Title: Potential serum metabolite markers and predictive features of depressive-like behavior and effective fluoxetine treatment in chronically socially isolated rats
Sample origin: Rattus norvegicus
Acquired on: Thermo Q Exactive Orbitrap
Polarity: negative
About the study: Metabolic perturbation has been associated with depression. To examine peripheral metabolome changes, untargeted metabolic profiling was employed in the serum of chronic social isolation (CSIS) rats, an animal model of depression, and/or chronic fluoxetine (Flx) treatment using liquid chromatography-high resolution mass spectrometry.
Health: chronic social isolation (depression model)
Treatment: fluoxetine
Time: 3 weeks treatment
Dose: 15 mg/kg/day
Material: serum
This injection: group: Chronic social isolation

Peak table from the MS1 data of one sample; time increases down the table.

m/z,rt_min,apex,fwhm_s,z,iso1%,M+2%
83.0255,0.43,8.6e4,14,-,-,-
86.0001,0.49,2.7e5,25,-,-,-
138.0320,0.49,3.3e4,25,-,-,-
89.0288,0.55,2.6e4,32,-,-,-
144.9246,0.79,8.9e4,21,-,-,-
178.8812,0.79,6.9e4,10,-,-,-
180.8797,0.79,2.6e4,10,-,-,-
365.2351,0.84,1.1e5,20,-,-,-
503.3392,0.84,4.1e4,20,-,-,-
397.2260,0.90,4.6e5,17,-,-,-
110.9771,0.90,2.0e5,20,-,-,-
231.0873,0.90,3.2e4,27,-,-,-
233.1548,0.95,4.4e5,10,1,16,-
121.0109,0.95,3.9e5,17,-,-,-
283.1549,0.95,3.6e5,10,-,-,-
162.9834,0.95,2.9e5,17,-,-,-
377.1995,0.95,2.3e5,10,-,-,-
183.1033,0.95,2.1e5,17,-,-,-
141.0170,0.95,1.4e5,17,-,-,-
157.0880,0.95,1.4e5,17,-,-,-
211.1345,0.95,1.0e5,20,-,-,-
207.0280,0.95,4.8e4,20,-,-,-
121.0308,1.01,3.7e5,13,-,-,-
134.8664,1.01,3.4e5,13,-,-,-
115.0414,1.01,3.3e5,20,-,-,-
86.0001,1.01,2.9e5,17,-,-,-
158.0833,1.01,2.5e5,13,-,-,-
123.0829,1.01,2.1e5,17,-,-,-
231.9319,1.01,1.8e5,17,-,-,-
83.0255,1.01,1.8e5,20,-,-,-
255.1602,1.01,1.7e5,17,-,-,-
477.3222,1.01,1.7e5,27,-,-,-
169.0879,1.01,1.5e5,13,-,-,-
237.1134,1.01,1.4e5,24,-,-,-
269.1758,1.01,1.1e5,17,-,-,-
239.1290,1.01,1.1e5,13,-,-,-
152.0364,1.01,9.6e4,20,-,-,-
155.0725,1.01,9.6e4,27,-,-,-
161.0463,1.01,9.3e4,24,-,-,-
139.1140,1.01,8.8e4,27,-,-,-
194.0828,1.01,8.7e4,17,-,-,-
89.0278,1.01,8.0e4,48,-,-,-
140.0366,1.01,5.0e4,20,-,-,-
160.8430,1.06,4.6e5,20,-,-,-
885.5498,1.06,4.4e5,10,-,-,-
66.0097,1.06,3.7e5,10,-,-,-
116.9085,1.06,3.3e5,14,-,-,-
118.9054,1.06,3.2e5,14,-,-,-
126.9372,1.06,3.0e5,14,-,-,-
291.0661,1.06,2.4e5,14,-,-,-
128.9343,1.06,2.0e5,14,-,-,-
131.0362,1.06,1.9e5,20,-,-,-
96.0099,1.06,1.9e5,20,-,-,-
75.0090,1.06,1.7e5,17,-,-,-
128.0367,1.06,1.2e5,17,-,-,-
115.9220,1.06,1.2e5,14,-,-,-
135.9722,1.06,1.2e5,17,-,-,-
120.9025,1.06,8.5e4,20,-,-,-
155.8752,1.06,8.2e4,31,-,-,-
162.8950,1.06,6.3e4,14,-,-,-
144.0677,1.06,6.2e4,20,-,-,-
71.0139,1.06,4.9e4,27,-,-,-
61.9896,1.06,2.1e4,70,-,-,-
372.0699,1.12,4.2e5,20,-,-,-
256.0651,1.12,8.4e4,14,-,-,-
166.0155,1.12,6.5e4,27,-,-,-
61.9864,1.12,4.1e4,27,-,-,-
135.8959,1.12,3.9e4,10,-,-,-
63.9925,1.12,3.0e4,17,-,-,-
204.1245,1.12,2.3e4,14,-,-,-
61.9903,1.12,9.1e3,45,-,-,-
311.2228,1.18,4.7e5,10,-,-,-
218.1038,1.18,1.3e5,17,-,-,-
146.9671,1.18,1.1e5,27,-,-,-
185.0828,1.24,2.2e5,17,-,-,-
121.0308,1.24,2.0e5,14,-,-,-
183.1034,1.24,2.0e5,17,-,-,-
398.2182,1.24,1.9e5,14,-,-,-
371.1994,1.24,1.4e5,10,-,-,-
141.0934,1.24,7.7e4,24,-,-,-
172.0414,1.24,7.6e4,17,-,-,-
109.0421,1.24,1.1e4,17,-,-,-
281.0124,1.29,4.7e5,17,1,13,-
271.2276,1.29,4.1e5,10,-,-,-
137.0983,1.29,1.3e5,10,-,-,-
208.0655,1.29,3.3e4,14,-,-,-
140.9875,1.29,2.2e4,17,-,-,-
118.0173,1.29,1.9e4,24,-,-,-
141.9248,1.29,1.7e4,17,-,-,-
126.9063,1.29,1.5e4,17,-,-,-
62.9853,1.29,1.3e4,14,-,-,-
201.1139,1.35,4.5e5,10,-,-,-
153.0568,1.35,2.2e5,14,-,-,-
145.0881,1.35,1.6e5,17,-,-,-
233.0129,1.35,1.4e5,14,-,-,-
179.0723,1.35,1.2e5,10,-,-,-
122.0261,1.35,1.0e5,17,-,-,-
225.1139,1.35,1.0e5,14,-,-,-
451.2702,1.35,8.2e4,14,-,-,-
227.1296,1.35,6.7e4,14,-,-,-
